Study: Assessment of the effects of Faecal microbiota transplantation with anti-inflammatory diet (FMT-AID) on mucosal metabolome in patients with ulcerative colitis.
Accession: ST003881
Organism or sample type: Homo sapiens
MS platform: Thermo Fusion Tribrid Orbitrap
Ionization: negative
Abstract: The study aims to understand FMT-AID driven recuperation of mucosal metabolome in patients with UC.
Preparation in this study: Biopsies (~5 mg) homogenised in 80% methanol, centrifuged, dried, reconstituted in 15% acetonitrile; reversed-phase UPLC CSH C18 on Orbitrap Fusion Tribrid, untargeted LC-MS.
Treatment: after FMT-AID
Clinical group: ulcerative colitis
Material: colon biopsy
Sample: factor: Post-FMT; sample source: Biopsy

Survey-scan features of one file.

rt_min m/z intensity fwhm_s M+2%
7.14 614.3533 3.0e4 9 -
7.14 259.1302 2.6e4 14 -
7.14 358.1988 1.9e4 12 -
7.14 357.0896 1.6e4 95 -
7.14 143.9352 1.4e4 23 -
7.14 330.2039 1.3e4 7 -
7.14 144.1029 1.1e4 7 -
7.17 615.3482 1.8e5 9 -
7.17 154.0145 9.6e4 10 -
7.17 668.8799 4.3e4 7 -
7.17 683.2813 2.7e4 7 -
7.17 912.5547 2.6e4 9 -
7.17 985.5208 2.6e4 9 -
7.17 273.0919 2.5e4 7 -
7.17 621.2900 2.5e4 9 -
7.17 585.3995 1.9e4 7 -
7.17 148.0403 1.8e4 42 -
7.17 439.0689 1.1e4 71 -
7.20 602.3168 6.7e4 9 -
7.20 652.2964 3.3e4 9 -
7.20 613.2274 2.6e4 12 -
7.23 903.4239 3.0e4 12 -
7.23 401.2412 2.2e4 12 -
7.23 180.0302 2.1e4 102 -
7.23 630.7342 2.0e4 10 -
7.23 240.0516 1.2e4 19 -
7.26 394.1625 2.1e5 10 -
7.26 190.0510 2.7e4 12 -
7.26 432.1931 1.7e4 7 -
7.26 446.0727 1.6e4 144 -
7.26 517.2636 1.3e4 7 -
7.29 256.0764 2.1e5 10 -
7.29 241.1195 2.0e5 9 -
7.29 831.9289 1.2e5 5 -
7.29 373.2098 9.3e4 10 -
7.29 586.2529 8.2e4 5 -
7.29 324.0640 2.4e4 12 -
7.29 406.1360 1.4e4 156 -
7.29 409.1866 1.3e4 7 -
7.32 560.2582 3.0e4 7 -
7.32 659.2444 2.4e4 10 -
7.32 694.8230 2.0e4 7 -
7.32 609.2536 1.8e4 7 -
7.32 200.0386 1.5e4 28 -
7.34 746.3708 6.8e4 9 -
7.34 528.2293 6.2e4 9 -
7.34 504.2292 4.4e4 9 -
7.34 496.2171 4.4e4 14 -
7.34 233.0067 2.4e4 12 -
7.34 267.0728 1.5e4 17 -
7.34 498.2155 1.4e4 7 -
7.34 124.0072 1.1e4 19 -
7.37 509.2256 4.1e4 7 -
7.37 662.3875 3.6e4 5 -
7.37 523.2378 2.8e4 7 -
7.37 257.1032 2.7e4 9 -
7.37 194.0407 1.2e4 33 -
7.40 602.2224 6.2e4 9 -
7.40 746.3385 4.7e4 10 -
7.40 786.4018 4.1e4 7 -
7.40 172.0403 2.6e4 23 -
7.40 199.0586 2.5e4 10 -
7.40 204.0665 1.8e4 19 -
7.40 225.0076 1.8e4 14 -
7.40 276.9686 1.5e4 54 -
7.43 241.0653 2.3e5 19 4
7.43 150.0559 7.7e4 52 -
7.43 279.0237 7.0e4 47 -
7.43 731.8336 4.2e4 38 -
7.43 502.2523 3.2e4 7 -
7.43 696.3584 2.7e4 9 -
7.43 309.0528 2.7e4 19 -
7.43 293.9714 2.5e4 38 -
7.43 338.9689 2.0e4 47 -
7.43 803.4023 1.6e4 10 -
7.43 330.0212 1.3e4 57 -
7.43 213.9938 1.2e4 9 -
7.43 429.2359 1.2e4 24 -
7.43 194.0511 1.1e4 21 -
7.46 495.2102 1.3e5 9 -
7.46 262.0335 7.2e4 47 -
7.46 922.4654 4.2e4 7 -
7.46 528.2682 2.7e4 7 -
7.46 415.2202 1.4e4 40 -
7.46 252.0047 1.3e4 57 -
7.46 147.0297 1.3e4 163 -
7.46 275.9062 1.1e4 23 -
7.49 391.1991 1.2e5 10 -
7.49 673.8045 1.1e5 7 -
7.49 277.1558 7.0e4 10 -
7.52 845.8873 1.4e5 5 -
7.52 766.8369 8.1e4 7 -
7.52 513.1302 4.1e4 10 -
7.52 986.0115 1.9e4 7 -
7.52 600.2796 1.2e4 12 -
7.52 362.9414 1.1e4 114 -
7.52 468.2830 1.1e4 9 -
7.55 843.4960 7.5e4 7 -
7.55 383.2304 2.3e4 10 -
7.55 348.2031 1.9e4 16 -
7.55 344.2193 1.6e4 7 -
7.55 571.2088 1.3e4 12 -
7.55 484.2784 1.0e4 7 -
7.58 208.0614 8.7e4 7 -
7.58 624.8166 6.4e4 5 -
7.58 203.0924 4.1e4 9 -
7.58 746.8774 4.0e4 7 -
7.58 527.2155 3.3e4 7 -
7.58 507.2182 3.1e4 5 -
7.58 329.1244 2.4e4 16 -
7.58 725.4325 2.2e4 7 -
7.58 448.1465 1.2e4 28 -
7.60 186.1134 2.1e5 7 -
7.60 340.2244 1.9e5 9 -
7.60 819.9097 6.9e4 7 -
7.60 321.0950 3.0e4 9 -
7.60 542.2839 2.9e4 9 -
7.60 300.1930 2.6e4 12 -
7.60 458.2625 2.0e4 17 -
7.60 243.1350 1.7e4 12 -
7.60 299.9246 1.3e4 107 -
7.63 514.2999 9.9e4 7 -
7.63 436.1730 4.7e4 14 -
7.63 473.2258 3.8e4 9 -
7.63 261.0981 3.2e4 5 -
7.63 172.0977 3.2e4 10 -
7.63 558.2939 2.9e4 12 -
7.63 232.0003 1.7e4 66 -
7.63 392.1655 1.0e4 7 -
7.66 174.0559 3.4e4 17 -
7.66 573.2896 3.0e4 9 -
7.66 545.2944 2.4e4 14 -
7.66 632.3787 1.6e4 7 -
7.66 462.0676 1.6e4 111 -
7.66 506.1898 1.4e4 10 -
7.66 314.2088 1.3e4 14 -
7.66 486.2574 1.1e4 7 -
7.66 83.9307 1.0e4 16 -
7.69 279.0811 7.7e4 9 -
7.69 247.1188 6.7e4 9 -
7.69 627.7695 5.9e4 5 -
7.69 545.2737 4.8e4 9 -
7.69 207.0146 1.4e4 56 -
7.69 371.2304 1.1e4 14 -
7.72 690.3217 7.6e4 7 -
7.72 689.3167 6.6e4 9 -
7.72 275.1041 3.9e4 12 -
7.72 674.3742 3.2e4 7 -
7.72 261.1346 2.7e4 10 -
7.72 275.1138 2.6e4 9 -
7.72 357.2147 2.3e4 21 -
7.72 192.0665 1.4e4 16 -
7.72 417.2151 1.0e4 7 -
7.75 224.0565 1.1e5 9 -
7.75 209.0456 9.4e4 7 -
7.75 166.0225 3.6e4 66 -
7.75 849.9354 2.7e4 7 -
7.75 288.1279 1.8e4 7 -
7.75 205.1082 1.5e4 12 -
7.75 180.0666 1.4e4 50 -
7.75 642.3485 1.4e4 9 -
7.78 359.1255 1.4e5 7 -
7.78 699.3700 8.2e4 7 -
7.78 165.0556 7.2e4 10 -
7.78 616.3325 6.3e4 9 -
7.78 781.8516 4.7e4 7 -
7.78 253.9189 2.4e4 173 -
7.78 404.1026 2.3e4 16 -
7.78 330.2038 2.0e4 19 -
7.78 537.1847 1.2e4 12 -
7.81 204.0667 6.2e4 9 -
7.81 429.1279 5.3e4 14 -
7.81 671.3333 4.7e4 5 -
7.81 146.9233 4.4e4 71 -
7.81 358.1988 2.7e4 16 -
7.81 391.1994 2.5e4 14 -
7.81 342.2403 2.1e4 16 -
7.81 346.0970 2.0e4 58 -
7.81 374.2089 1.9e4 17 -
7.84 363.9536 5.1e4 10 -
7.84 755.8812 3.3e4 7 -
7.84 806.8208 3.3e4 9 -
7.84 276.1278 2.5e4 12 -
7.84 544.2788 1.8e4 12 -
7.84 272.9507 1.7e4 9 -
7.84 199.0070 1.5e4 116 -
7.84 566.2468 1.2e4 9 -
7.87 220.0303 8.2e4 12 -
7.87 427.2568 5.4e4 9 -
7.87 301.9535 3.6e4 9 -
7.87 317.9477 3.4e4 10 -
7.87 413.9362 3.1e4 12 -
7.87 491.9809 2.8e4 7 -
7.87 338.1726 2.2e4 9 -
7.87 403.9073 2.2e4 9 -
7.87 353.9247 2.1e4 9 -
7.87 206.0823 2.0e4 10 -
7.87 209.0018 2.0e4 9 -
7.87 406.1989 1.7e4 7 -
7.87 427.9517 1.3e4 9 -
